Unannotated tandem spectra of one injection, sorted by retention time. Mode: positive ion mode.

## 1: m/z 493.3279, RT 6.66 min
184.075: 17; 191.054: 11; 191.071: 11; 194.103: 10; 213.165: 9; 217.153: 14; 229.088: 14; 229.163: 8; 253.180: 9; 273.102: 13; 276.157: 8; 328.180: 8; 338.219: 9; 373.233: 9; 379.249: 10; 381.302: 8; 385.228: 9; 408.156: 11; 471.108: 14; 477.301: 11; 483.235: 9; 493.325: 100

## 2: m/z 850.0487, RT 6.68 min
184.071: 7; 255.167: 8; 260.167: 7; 262.076: 7; 315.158: 7; 325.250: 6; 367.024: 7; 436.002: 7; 521.319: 8; 531.357: 7; 535.326: 10; 595.295: 7; 607.013: 6; 651.616: 7; 675.415: 7; 700.978: 10; 706.309: 7; 729.166: 10; 734.283: 8; 808.003: 100; 809.021: 36; 848.386: 8

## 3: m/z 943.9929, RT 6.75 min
187.151: 11; 189.165: 18; 191.175: 10; 203.177: 19; 205.160: 83; 205.199: 14; 207.172: 31; 380.298: 10; 384.155: 10; 391.338: 10; 409.346: 100; 410.359: 30; 427.365: 27; 437.254: 12; 437.339: 37; 443.020: 11; 469.292: 15; 495.335: 12; 629.316: 10; 782.424: 10; 782.548: 9; 884.552: 10

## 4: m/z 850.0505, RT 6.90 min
224.918: 7; 229.183: 7; 339.186: 6; 407.218: 8; 413.328: 7; 418.224: 6; 441.214: 6; 455.861: 6; 470.248: 8; 475.032: 7; 537.312: 6; 575.493: 6; 607.320: 7; 620.946: 6; 629.421: 6; 637.022: 6; 720.372: 7; 774.955: 6; 808.001: 100; 808.993: 12; 809.992: 12; 811.609: 6

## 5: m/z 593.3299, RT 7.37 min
205.127: 6; 240.144: 4; 247.127: 6; 279.123: 4; 301.214: 3; 305.050: 4; 307.237: 7; 335.180: 3; 343.226: 4; 399.142: 4; 418.246: 4; 454.361: 5; 460.998: 5; 481.330: 6; 527.212: 4; 541.188: 3; 541.302: 5; 551.324: 4; 553.200: 5; 556.120: 3; 561.257: 4; 593.336: 100

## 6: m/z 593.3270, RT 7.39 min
216.111: 7; 223.146: 12; 228.095: 9; 249.139: 10; 252.048: 13; 277.151: 6; 281.095: 6; 301.293: 8; 309.069: 6; 313.014: 6; 333.245: 6; 359.824: 6; 369.124: 10; 397.230: 6; 407.334: 8; 410.364: 10; 482.378: 7; 557.297: 6; 577.323: 8; 591.322: 6; 591.370: 19; 593.328: 100

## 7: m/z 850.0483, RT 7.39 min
184.071: 10; 275.276: 8; 307.194: 7; 323.203: 8; 338.196: 9; 379.163: 9; 413.229: 9; 428.141: 10; 466.300: 8; 472.357: 9; 523.477: 9; 558.333: 8; 560.272: 8; 577.238: 7; 616.866: 12; 635.331: 8; 664.369: 8; 717.263: 7; 789.432: 8; 807.997: 100; 809.003: 18; 828.549: 7

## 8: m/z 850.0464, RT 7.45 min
250.112: 13; 253.154: 11; 254.146: 14; 269.229: 12; 270.193: 13; 273.099: 12; 391.111: 20; 449.109: 10; 537.083: 13; 569.237: 17; 573.485: 17; 585.475: 10; 587.487: 15; 589.345: 12; 589.375: 11; 635.330: 12; 645.791: 14; 685.168: 11; 767.418: 24; 808.000: 100; 809.017: 14; 829.289: 10

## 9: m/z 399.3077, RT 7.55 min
191.180: 9; 204.098: 5; 240.963: 7; 251.062: 6; 259.207: 7; 266.168: 7; 278.219: 10; 283.219: 7; 296.096: 9; 298.985: 7; 310.307: 8; 318.219: 5; 343.185: 7; 345.863: 9; 359.182: 11; 361.152: 5; 363.293: 7; 367.110: 6; 381.307: 10; 399.306: 100

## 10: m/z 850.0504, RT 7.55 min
184.079: 31; 239.175: 8; 277.217: 10; 334.241: 8; 373.197: 8; 402.259: 8; 421.035: 9; 439.275: 10; 485.712: 10; 495.227: 9; 515.724: 8; 548.334: 8; 575.488: 11; 591.530: 9; 597.377: 8; 625.247: 10; 650.709: 10; 676.326: 8; 745.361: 8; 807.994: 100; 808.996: 18; 816.363: 9

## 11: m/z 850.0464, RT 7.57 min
184.074: 29; 213.109: 10; 216.042: 10; 237.167: 11; 333.229: 10; 454.975: 10; 495.317: 10; 510.409: 12; 516.105: 14; 582.573: 13; 661.444: 13; 676.965: 10; 684.984: 10; 686.341: 13; 711.414: 10; 761.328: 11; 769.073: 9; 774.406: 10; 808.000: 100; 809.002: 15; 846.531: 21; 847.548: 15

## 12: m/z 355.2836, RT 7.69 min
176.113: 10; 189.134: 14; 191.100: 15; 198.054: 7; 241.035: 5; 244.213: 12; 245.225: 37; 253.189: 18; 264.235: 17; 269.112: 11; 324.318: 14; 341.064: 14; 341.136: 19; 355.281: 100

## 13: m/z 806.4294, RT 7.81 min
171.094: 13; 184.074: 35; 215.098: 11; 239.109: 13; 273.219: 11; 308.290: 11; 351.288: 11; 363.263: 10; 370.297: 14; 372.220: 14; 432.241: 14; 501.194: 11; 563.412: 12; 571.325: 14; 623.073: 11; 735.488: 15; 746.410: 43; 750.458: 15; 777.360: 10; 786.781: 12; 803.335: 10; 806.428: 100

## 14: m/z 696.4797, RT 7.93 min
176.159: 3; 184.073: 100; 185.077: 5; 197.137: 3; 217.200: 4; 255.214: 3; 262.221: 4; 385.255: 4; 391.155: 3; 413.346: 4; 423.362: 34; 424.367: 15; 496.333: 3; 664.458: 14; 666.475: 4

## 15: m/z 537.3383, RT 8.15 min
199.101: 7; 295.217: 6; 300.283: 6; 317.281: 6; 318.290: 7; 335.293: 15; 357.284: 26; 358.280: 19; 382.189: 7; 385.064: 6; 417.299: 100; 418.301: 11; 422.221: 7; 423.203: 7; 425.222: 9; 477.316: 46; 478.322: 20; 480.340: 6; 494.261: 5; 534.338: 14; 535.335: 9; 537.341: 49

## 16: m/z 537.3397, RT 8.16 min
184.080: 8; 197.084: 7; 223.095: 7; 257.190: 9; 293.151: 8; 335.241: 6; 336.295: 13; 355.087: 6; 357.279: 14; 358.282: 13; 363.174: 11; 365.208: 6; 417.299: 100; 418.301: 36; 422.214: 6; 477.318: 51; 478.302: 9; 479.317: 7; 495.526: 9; 503.346: 8; 534.348: 18; 535.335: 18

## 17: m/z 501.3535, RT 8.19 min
151.076: 14; 181.121: 20; 188.115: 10; 189.131: 8; 221.040: 16; 223.063: 9; 233.062: 10; 239.178: 8; 241.197: 13; 291.209: 7; 304.317: 12; 325.232: 9; 331.197: 7; 332.206: 6; 345.154: 8; 349.165: 7; 365.105: 8; 402.286: 6; 430.348: 6; 469.218: 8; 499.377: 18; 501.354: 100

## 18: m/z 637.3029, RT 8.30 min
239.043: 6; 295.110: 6; 337.023: 18; 393.087: 30; 394.092: 8; 469.116: 8; 525.179: 52; 526.183: 17; 537.243: 3; 552.273: 36; 553.271: 13; 581.242: 100; 582.246: 33; 583.259: 7; 637.308: 12

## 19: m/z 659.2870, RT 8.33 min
220.121: 3; 239.231: 3; 246.154: 4; 260.208: 3; 287.156: 4; 329.074: 3; 349.195: 4; 358.163: 3; 369.322: 3; 376.240: 3; 394.087: 3; 437.335: 2; 502.319: 3; 562.440: 3; 573.250: 3; 582.263: 5; 583.254: 4; 587.255: 2; 639.365: 3; 656.385: 3; 657.414: 19; 659.287: 100

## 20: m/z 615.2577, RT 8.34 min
171.124: 5; 194.088: 6; 203.055: 8; 253.200: 8; 259.175: 6; 290.141: 5; 299.201: 6; 309.225: 6; 313.220: 5; 315.194: 6; 327.097: 5; 364.303: 6; 440.364: 5; 504.315: 5; 510.203: 12; 539.238: 100; 540.242: 33; 579.398: 5; 600.417: 6; 612.406: 7; 613.361: 7; 613.408: 24

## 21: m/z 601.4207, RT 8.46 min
175.077: 36; 180.144: 36; 207.220: 46; 240.077: 47; 286.046: 40; 286.182: 46; 288.199: 40; 316.027: 45; 321.282: 44; 361.333: 39; 438.352: 36; 489.347: 40; 505.330: 100; 506.326: 42; 507.406: 41; 521.392: 81; 541.294: 39; 543.382: 72; 544.389: 52; 582.480: 45; 584.295: 36; 599.383: 49

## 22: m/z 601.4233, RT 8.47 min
197.127: 42; 217.120: 33; 219.170: 40; 221.109: 32; 233.153: 37; 246.245: 44; 257.096: 35; 298.992: 35; 303.215: 33; 307.166: 44; 309.218: 34; 318.180: 37; 354.282: 43; 389.246: 67; 408.337: 42; 409.259: 72; 439.357: 32; 446.278: 38; 467.374: 37; 525.300: 45; 543.382: 71; 563.387: 100

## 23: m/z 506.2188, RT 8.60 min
191.143: 100; 191.190: 10; 204.180: 10; 232.071: 9; 235.176: 12; 239.005: 8; 267.177: 10; 283.167: 10; 283.255: 8; 316.081: 9; 339.227: 15; 345.156: 8; 361.205: 10; 373.387: 9; 379.242: 8; 385.293: 10; 406.407: 8; 411.373: 8; 413.350: 8; 450.156: 16; 452.154: 9; 506.220: 28

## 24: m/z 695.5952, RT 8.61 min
334.163: 5; 405.348: 5; 423.362: 100; 424.367: 30; 425.367: 5; 459.350: 4; 551.509: 4; 597.484: 3; 677.588: 11; 693.452: 5

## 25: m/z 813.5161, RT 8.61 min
184.075: 47; 184.125: 4; 283.170: 5; 363.270: 4; 366.181: 4; 367.327: 4; 371.210: 4; 432.358: 5; 493.404: 4; 502.339: 8; 516.374: 4; 519.304: 12; 575.510: 4; 584.372: 4; 629.475: 4; 661.371: 5; 677.520: 5; 760.495: 5; 784.530: 4; 810.598: 4; 811.535: 5; 813.518: 100

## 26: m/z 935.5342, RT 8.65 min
184.077: 1; 211.135: 2; 229.144: 3; 286.144: 1; 321.245: 1; 358.187: 2; 440.305: 1; 461.193: 1; 463.315: 2; 463.347: 1; 491.411: 1; 654.244: 1; 768.535: 1; 804.556: 2; 805.550: 2; 813.553: 2; 814.505: 1; 821.547: 1; 932.622: 1; 932.679: 2; 933.710: 2; 935.534: 100

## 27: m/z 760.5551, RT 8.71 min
184.074: 96; 239.237: 16; 257.225: 8; 260.239: 8; 263.233: 15; 273.220: 11; 274.249: 7; 292.258: 7; 349.193: 7; 392.316: 6; 436.341: 12; 504.486: 6; 528.400: 7; 559.736: 6; 575.501: 100; 576.445: 6; 576.509: 45; 577.506: 8; 597.485: 10; 598.493: 22; 757.587: 9; 758.586: 10

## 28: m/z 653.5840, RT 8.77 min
189.127: 20; 211.108: 20; 227.180: 18; 247.142: 22; 277.212: 22; 289.100: 19; 333.286: 26; 351.304: 100; 352.292: 34; 369.315: 61; 370.312: 38; 379.330: 54; 387.319: 29; 397.295: 20; 397.341: 22; 469.376: 20; 517.262: 19; 549.456: 21; 590.413: 18; 651.271: 38; 651.438: 40; 651.494: 27

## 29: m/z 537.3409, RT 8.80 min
193.047: 16; 195.063: 47; 211.057: 29; 213.074: 38; 233.096: 22; 249.109: 20; 261.124: 12; 267.027: 12; 278.240: 15; 283.286: 20; 298.996: 20; 315.154: 13; 421.248: 25; 423.204: 37; 424.208: 19; 461.347: 12; 477.311: 26; 477.348: 12; 479.359: 16; 535.323: 19; 535.402: 12; 537.347: 100

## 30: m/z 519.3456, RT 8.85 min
197.087: 4; 213.165: 4; 227.131: 5; 232.176: 4; 241.104: 4; 259.149: 4; 269.135: 4; 275.123: 5; 289.096: 4; 299.053: 4; 354.328: 4; 361.287: 4; 409.234: 5; 413.366: 4; 428.370: 5; 459.323: 93; 459.497: 5; 460.323: 24; 461.332: 8; 501.427: 4; 516.374: 4; 519.343: 100

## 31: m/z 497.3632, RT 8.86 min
190.166: 3; 259.243: 6; 437.341: 100; 438.344: 44; 439.357: 4; 495.335: 5

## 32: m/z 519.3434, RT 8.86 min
213.147: 6; 240.090: 5; 275.291: 6; 277.118: 5; 311.270: 4; 363.219: 6; 365.256: 5; 383.199: 5; 391.263: 5; 394.203: 4; 428.360: 5; 445.208: 4; 452.173: 4; 459.320: 83; 460.320: 22; 461.326: 12; 462.344: 4; 486.458: 4; 516.451: 4; 517.283: 7; 517.836: 6; 519.346: 100

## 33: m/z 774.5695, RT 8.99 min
184.075: 100; 201.161: 10; 208.148: 11; 296.185: 11; 315.075: 11; 344.212: 11; 362.182: 10; 397.356: 11; 423.354: 11; 575.495: 30; 576.510: 16; 595.471: 12; 599.502: 20; 600.495: 19; 603.541: 13; 607.299: 22; 631.555: 15; 719.534: 11; 738.541: 10; 757.553: 13; 771.600: 12; 774.576: 16

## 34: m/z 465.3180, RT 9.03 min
187.150: 23; 207.171: 13; 214.948: 13; 229.001: 11; 241.190: 13; 242.071: 13; 245.182: 16; 258.992: 12; 277.192: 19; 296.099: 12; 317.178: 11; 351.185: 21; 353.193: 40; 354.192: 13; 407.231: 19; 413.336: 13; 446.411: 12; 450.377: 13; 462.370: 13; 463.220: 11; 463.296: 40; 465.315: 100

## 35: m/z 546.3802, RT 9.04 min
167.074: 6; 183.059: 9; 183.081: 5; 201.159: 5; 204.181: 7; 223.093: 5; 227.097: 9; 237.158: 5; 243.082: 6; 255.109: 5; 255.159: 7; 264.128: 4; 347.215: 4; 378.188: 6; 432.246: 8; 434.250: 30; 435.258: 10; 437.214: 6; 442.443: 4; 489.321: 7; 544.361: 14; 546.375: 100

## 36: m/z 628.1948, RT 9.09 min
207.034: 7; 223.065: 30; 224.064: 8; 225.043: 33; 227.020: 10; 266.140: 8; 266.999: 13; 268.977: 7; 281.048: 11; 285.010: 44; 286.011: 8; 287.008: 8; 299.062: 49; 300.064: 12; 303.018: 7; 341.016: 11; 355.070: 100; 356.070: 34; 357.069: 15; 359.031: 30; 361.024: 12; 373.077: 13

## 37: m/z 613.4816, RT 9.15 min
199.149: 27; 203.166: 17; 225.045: 24; 233.190: 21; 239.175: 17; 259.208: 25; 261.216: 36; 262.228: 17; 273.218: 22; 299.062: 27; 299.233: 23; 333.245: 23; 334.253: 18; 335.253: 42; 355.069: 40; 397.307: 23; 499.380: 18; 539.446: 21; 595.472: 19; 596.471: 20; 611.456: 32; 613.489: 100

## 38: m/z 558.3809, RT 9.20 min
190.124: 13; 197.082: 86; 208.130: 21; 213.076: 19; 216.105: 15; 221.080: 15; 223.057: 13; 234.120: 17; 236.125: 42; 237.131: 41; 254.136: 31; 270.138: 13; 334.123: 48; 335.129: 14; 388.250: 25; 389.240: 13; 446.252: 93; 447.248: 37; 448.263: 83; 498.349: 22; 500.366: 42; 558.377: 100

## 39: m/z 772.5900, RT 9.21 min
184.074: 100; 257.221: 8; 259.231: 5; 274.254: 24; 275.235: 35; 276.239: 14; 280.265: 21; 292.262: 31; 293.264: 6; 300.288: 63; 301.292: 9; 310.274: 13; 342.299: 5; 364.319: 8; 380.315: 5; 410.362: 7; 556.505: 12; 573.483: 6; 574.519: 32; 575.522: 23; 576.515: 7; 592.533: 10

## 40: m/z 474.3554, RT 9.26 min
169.102: 3; 179.079: 3; 184.025: 2; 197.085: 2; 216.190: 3; 236.125: 3; 250.104: 13; 251.044: 3; 259.164: 3; 262.255: 3; 272.157: 3; 279.167: 3; 331.119: 2; 343.246: 3; 360.215: 2; 362.229: 64; 363.184: 3; 363.233: 5; 378.232: 2; 472.333: 2; 472.381: 3; 474.354: 100

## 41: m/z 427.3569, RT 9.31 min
175.110: 13; 185.135: 11; 195.118: 11; 195.148: 8; 199.108: 9; 201.129: 12; 209.130: 9; 212.149: 10; 227.143: 8; 228.998: 9; 245.230: 10; 251.174: 11; 253.191: 9; 293.248: 9; 299.082: 8; 299.249: 9; 313.252: 9; 330.288: 10; 392.333: 10; 409.350: 19; 410.344: 11; 427.359: 100

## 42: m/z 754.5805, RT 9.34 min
171.117: 11; 184.075: 100; 233.156: 23; 257.226: 20; 274.253: 81; 275.235: 37; 292.263: 21; 365.135: 21; 366.140: 18; 379.290: 10; 413.267: 19; 423.371: 14; 554.495: 10; 556.493: 13; 563.502: 16; 591.539: 19; 592.537: 16; 613.516: 33; 615.502: 12; 736.614: 10; 751.483: 22; 752.485: 18

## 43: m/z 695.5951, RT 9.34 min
173.133: 8; 184.071: 6; 203.177: 6; 209.131: 7; 245.230: 7; 263.232: 5; 317.247: 6; 381.358: 7; 407.374: 7; 421.351: 9; 423.362: 100; 424.364: 35; 577.508: 6; 599.492: 13; 600.500: 9; 677.592: 12; 678.573: 6; 692.574: 9; 693.408: 5; 693.489: 9; 693.582: 10; 695.594: 49

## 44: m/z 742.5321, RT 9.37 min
184.074: 34; 263.238: 9; 265.252: 10; 275.235: 7; 379.221: 8; 435.154: 9; 467.314: 7; 491.342: 11; 575.500: 43; 576.501: 24; 594.391: 10; 598.482: 13; 599.503: 19; 600.512: 15; 601.519: 100; 602.517: 34; 603.531: 14; 604.542: 9; 663.493: 12; 685.480: 22; 686.460: 7; 740.477: 7

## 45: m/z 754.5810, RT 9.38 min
184.074: 100; 189.161: 10; 193.191: 10; 232.214: 10; 233.159: 16; 235.167: 15; 245.221: 28; 257.240: 22; 274.256: 46; 275.234: 12; 292.263: 14; 423.356: 18; 437.341: 11; 474.368: 11; 544.529: 9; 574.516: 10; 575.502: 16; 591.538: 17; 597.487: 20; 613.511: 36; 614.521: 21; 751.463: 16

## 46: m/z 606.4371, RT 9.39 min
184.073: 13; 189.128: 14; 195.096: 12; 207.138: 13; 217.123: 36; 235.133: 13; 258.149: 60; 259.145: 16; 276.163: 94; 277.162: 41; 287.201: 12; 322.165: 66; 323.166: 13; 336.182: 100; 337.184: 14; 353.285: 13; 364.179: 14; 434.286: 28; 460.237: 16; 604.443: 19; 604.588: 17; 606.432: 62

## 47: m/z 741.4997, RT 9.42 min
184.073: 8; 307.276: 5; 318.169: 4; 360.184: 4; 379.219: 5; 469.305: 5; 575.510: 14; 576.507: 5; 597.477: 14; 598.489: 8; 599.498: 11; 600.508: 6; 601.516: 44; 602.518: 16; 603.526: 15; 664.499: 4; 685.485: 4; 695.470: 4; 720.509: 5; 721.522: 4; 738.648: 6; 741.496: 100

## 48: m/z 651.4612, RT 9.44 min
177.055: 5; 235.175: 4; 247.135: 4; 299.202: 6; 317.216: 8; 344.175: 4; 352.283: 6; 369.310: 7; 373.247: 3; 380.218: 5; 395.183: 3; 397.348: 3; 409.329: 3; 513.385: 4; 516.337: 3; 538.352: 4; 607.452: 4; 617.433: 3; 631.568: 3; 648.420: 11; 649.425: 11; 651.460: 100

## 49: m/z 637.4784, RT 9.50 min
177.050: 18; 205.135: 39; 223.142: 54; 269.153: 46; 307.200: 22; 311.165: 14; 335.201: 14; 353.205: 34; 363.265: 53; 381.278: 100; 383.280: 14; 395.289: 17; 423.292: 26; 424.289: 17; 441.298: 23; 465.337: 31; 466.337: 12; 493.395: 17; 525.349: 24; 577.458: 25; 635.495: 17; 637.473: 25

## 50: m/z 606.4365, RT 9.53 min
199.147: 5; 216.139: 6; 235.134: 7; 245.122: 7; 262.140: 5; 267.158: 4; 276.160: 55; 304.159: 8; 322.166: 100; 323.170: 18; 353.188: 5; 364.241: 7; 388.284: 6; 389.282: 5; 407.374: 6; 434.290: 25; 435.291: 8; 494.316: 7; 547.417: 4; 604.489: 5; 604.570: 5; 606.436: 46

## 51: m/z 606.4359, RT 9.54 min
217.125: 6; 234.149: 4; 235.133: 5; 236.138: 3; 258.147: 5; 267.162: 5; 276.158: 33; 277.164: 5; 304.153: 25; 305.159: 5; 322.166: 100; 323.165: 18; 324.169: 5; 388.285: 5; 417.283: 4; 434.292: 22; 435.294: 4; 494.308: 5; 546.418: 8; 547.418: 6; 604.577: 3; 606.434: 12

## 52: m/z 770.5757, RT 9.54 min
184.073: 100; 195.009: 12; 245.228: 13; 261.225: 17; 273.224: 11; 278.246: 34; 279.250: 11; 282.277: 14; 290.247: 83; 291.228: 10; 291.251: 16; 308.259: 27; 423.374: 8; 470.312: 9; 554.486: 8; 572.507: 35; 573.500: 8; 575.435: 8; 590.525: 15; 591.517: 11; 597.487: 12; 631.567: 10

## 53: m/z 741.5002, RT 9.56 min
184.073: 14; 241.068: 11; 245.230: 4; 263.235: 7; 306.284: 5; 313.272: 5; 491.345: 4; 576.501: 8; 597.487: 52; 598.488: 40; 599.499: 13; 600.498: 5; 601.518: 35; 602.528: 7; 603.534: 5; 663.484: 4; 685.480: 5; 720.510: 5; 721.522: 9; 738.516: 6; 739.553: 5; 741.498: 100

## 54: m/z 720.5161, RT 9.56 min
263.235: 10; 314.274: 11; 327.078: 34; 328.076: 8; 423.360: 10; 453.216: 29; 454.219: 17; 467.233: 16; 468.240: 17; 575.511: 31; 576.504: 100; 577.514: 72; 578.522: 18; 579.354: 57; 580.363: 26; 593.375: 86; 594.382: 32; 659.445: 16; 717.580: 15; 718.453: 10; 718.593: 12; 720.517: 39

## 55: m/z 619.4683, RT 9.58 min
189.085: 8; 189.118: 10; 189.156: 9; 206.194: 12; 211.095: 60; 229.113: 9; 237.218: 8; 247.128: 8; 273.249: 9; 281.196: 11; 285.215: 15; 349.183: 8; 361.224: 11; 381.165: 10; 396.357: 8; 401.320: 9; 429.193: 12; 477.323: 10; 576.434: 8; 616.471: 9; 617.489: 27; 619.465: 100

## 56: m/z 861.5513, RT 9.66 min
415.176: 100; 416.176: 18; 417.182: 4; 471.237: 74; 472.242: 19; 473.244: 3; 527.299: 81; 528.303: 22; 529.303: 5; 563.228: 25; 564.227: 6; 581.238: 9; 583.361: 8; 619.289: 16; 620.291: 6; 675.352: 19; 676.356: 4; 731.413: 15; 732.419: 5; 861.554: 15

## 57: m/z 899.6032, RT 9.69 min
193.159: 3; 203.142: 3; 219.176: 12; 220.175: 4; 227.174: 3; 277.178: 4; 307.269: 3; 367.369: 3; 370.163: 3; 388.175: 3; 406.183: 5; 407.195: 3; 411.140: 3; 464.263: 3; 479.187: 3; 599.498: 3; 605.233: 3; 639.414: 3; 681.432: 3; 682.446: 3; 747.509: 3; 899.601: 100

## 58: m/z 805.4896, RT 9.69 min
184.074: 100; 267.121: 17; 311.109: 13; 415.179: 58; 416.181: 30; 465.278: 12; 471.246: 43; 472.248: 16; 527.307: 44; 528.304: 30; 563.236: 14; 621.486: 21; 622.495: 19; 622.547: 16; 623.549: 13; 719.549: 14; 720.548: 16; 745.492: 13; 750.554: 19; 802.549: 17; 803.535: 20; 803.614: 19

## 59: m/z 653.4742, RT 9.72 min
208.131: 4; 231.212: 3; 250.142: 4; 252.265: 6; 257.190: 4; 264.271: 7; 265.258: 4; 278.221: 4; 282.279: 16; 300.289: 5; 317.206: 16; 336.268: 4; 352.295: 3; 356.349: 5; 373.241: 5; 596.505: 3; 619.419: 3; 620.590: 3; 638.602: 5; 650.452: 4; 651.458: 10; 653.472: 100

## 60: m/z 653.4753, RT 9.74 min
204.069: 8; 208.140: 8; 250.142: 8; 259.205: 7; 264.268: 10; 270.278: 6; 271.246: 6; 282.281: 30; 283.276: 9; 300.289: 9; 308.311: 6; 317.208: 29; 340.169: 6; 352.277: 6; 353.298: 9; 369.302: 13; 373.231: 12; 374.240: 7; 638.605: 28; 651.460: 30; 651.607: 6; 653.475: 100

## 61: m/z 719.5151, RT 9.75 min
267.088: 8; 272.260: 8; 295.221: 7; 314.279: 13; 327.077: 15; 328.078: 7; 453.220: 65; 454.220: 16; 467.233: 7; 468.240: 13; 536.503: 27; 575.504: 83; 576.507: 66; 577.520: 38; 579.359: 46; 579.534: 8; 580.368: 19; 593.375: 70; 594.376: 12; 661.456: 7; 717.576: 31; 719.521: 100

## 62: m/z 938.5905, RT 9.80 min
187.115: 8; 217.110: 9; 245.200: 8; 308.229: 9; 415.178: 25; 471.241: 25; 486.258: 7; 527.296: 7; 558.618: 8; 574.496: 8; 581.234: 14; 582.245: 12; 583.348: 8; 593.568: 8; 675.351: 8; 681.364: 11; 689.386: 9; 733.416: 8; 775.540: 9; 817.600: 8; 935.582: 10; 938.587: 100

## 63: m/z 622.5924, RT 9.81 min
175.146: 54; 182.087: 40; 187.147: 40; 187.996: 47; 191.178: 51; 198.073: 41; 231.174: 43; 241.191: 46; 274.223: 48; 279.132: 48; 289.251: 44; 295.237: 61; 313.271: 80; 336.304: 47; 388.352: 48; 390.276: 41; 411.378: 51; 540.007: 60; 541.023: 41; 550.966: 49; 620.451: 50; 620.616: 100

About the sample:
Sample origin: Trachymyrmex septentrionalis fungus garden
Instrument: maXis
Material: fungus garden
Extract: dichloromethane/methanol
Method: C18 reversed phase, ESI, maXis Q-TOF
Project: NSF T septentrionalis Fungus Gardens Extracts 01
